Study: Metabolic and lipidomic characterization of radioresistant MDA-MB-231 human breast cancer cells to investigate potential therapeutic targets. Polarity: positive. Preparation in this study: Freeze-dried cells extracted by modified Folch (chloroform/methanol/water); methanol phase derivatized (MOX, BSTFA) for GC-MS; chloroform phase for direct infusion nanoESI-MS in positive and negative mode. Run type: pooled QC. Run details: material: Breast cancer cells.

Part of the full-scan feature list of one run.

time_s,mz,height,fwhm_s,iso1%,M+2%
1,677.2,1.8e4,4,-,-
1,806.8,2.2e4,1,-,-
1,816.4,3.7e4,4,72,-
1,775.6,2.4e4,5,-,-
1,638.4,2.3e4,1,-,-
1,811.5,2.2e4,10,-,-
1,1156.6,2.1e4,1,-,-
1,679.9,2.0e4,2,-,-
1,1038.7,1.9e4,1,93,-
1,703.7,1.9e4,1,-,-
1,827.5,1.7e4,3,-,-
1,782.7,3.6e4,2,-,-
1,565.4,2.5e4,1,-,-
1,617.0,2.3e4,3,-,-
1,1041.8,2.0e4,3,-,-
1,628.6,2.0e4,1,-,-
1,791.5,1.9e4,1,-,-
1,719.9,3.0e4,6,-,-
1,799.7,2.4e4,1,-,-
1,625.1,2.3e4,2,-,-
1,564.5,2.5e4,1,-,-
1,812.6,1.8e4,1,-,-
1,1028.7,1.8e4,1,62,-
2,757.8,2.1e4,2,-,-
2,580.2,2.0e4,2,-,-
2,1045.0,3.1e4,1,-,-
2,614.9,2.5e4,9,-,-
2,823.8,2.3e4,4,-,-
2,623.0,2.2e4,8,-,-
2,706.2,2.0e4,6,-,-
2,1055.1,1.7e4,3,-,-
2,686.1,2.6e4,4,-,-
2,686.9,2.4e4,0,-,-
2,643.4,2.3e4,2,-,-
2,824.2,2.2e4,7,-,-
2,704.7,2.2e4,2,61,-
2,521.9,1.9e4,1,-,-
2,799.1,2.5e4,7,-,-
2,1038.0,2.0e4,3,-,-
2,678.7,2.1e4,2,-,-
